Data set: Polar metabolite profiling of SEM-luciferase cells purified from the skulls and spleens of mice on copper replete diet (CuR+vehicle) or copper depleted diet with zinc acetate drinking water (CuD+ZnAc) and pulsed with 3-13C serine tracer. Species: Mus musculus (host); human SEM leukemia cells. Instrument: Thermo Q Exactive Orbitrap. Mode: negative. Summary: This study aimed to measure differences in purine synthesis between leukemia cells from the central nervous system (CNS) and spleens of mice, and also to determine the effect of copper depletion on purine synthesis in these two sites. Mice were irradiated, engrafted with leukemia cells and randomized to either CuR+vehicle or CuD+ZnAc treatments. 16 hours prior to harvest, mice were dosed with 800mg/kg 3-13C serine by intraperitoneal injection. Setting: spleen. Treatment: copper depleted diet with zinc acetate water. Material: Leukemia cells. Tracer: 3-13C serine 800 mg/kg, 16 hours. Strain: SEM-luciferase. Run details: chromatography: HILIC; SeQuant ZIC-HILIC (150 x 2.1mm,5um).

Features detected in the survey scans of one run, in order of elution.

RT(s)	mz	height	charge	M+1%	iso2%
396	152.981	7.9e5	-	-	-
396	98.025	3.9e5	-	-	-
397	151.997	1.3e6	-	-	-
397	131.035	9.2e5	-	-	-
397	265.149	5.3e5	-	-	-
397	251.998	5.0e5	-	-	-
397	405.049	3.7e5	-	-	-
397	389.074	2.9e5	-	-	-
397	87.045	2.0e5	-	-	-
398	325.999	7.4e5	-	-	-
398	219.969	4.5e5	-	-	-
398	122.025	4.4e5	-	-	-
398	300.018	3.6e5	-	-	-
398	459.060	2.8e5	-	-	-
398	124.988	1.8e5	-	-	-
400	361.079	9.2e5	1	30	-
400	163.077	4.2e5	-	-	-
400	229.997	3.1e5	-	-	-
400	111.995	3.1e5	-	-	-
400	625.952	3.0e5	-	-	-
400	129.056	2.5e5	-	-	-
400	277.944	2.4e5	-	-	-
400	287.052	2.3e5	-	-	-
402	295.886	2.0e6	-	-	-
402	155.993	1.9e6	-	-	-
402	382.064	1.2e6	-	-	-
402	403.062	8.8e5	-	-	-
402	408.060	6.5e5	-	-	-
402	185.987	6.3e5	-	-	-
402	137.941	5.8e5	-	-	-
402	381.032	4.8e5	-	-	-
402	397.081	3.8e5	-	-	-
402	427.055	3.4e5	-	-	-
402	342.045	3.3e5	-	-	-
402	393.069	3.3e5	-	-	-
402	161.046	3.0e5	-	-	-
402	130.999	2.6e5	-	-	-
402	410.048	2.5e5	-	-	-
402	167.971	2.5e5	-	-	-
402	154.985	2.5e5	-	-	-
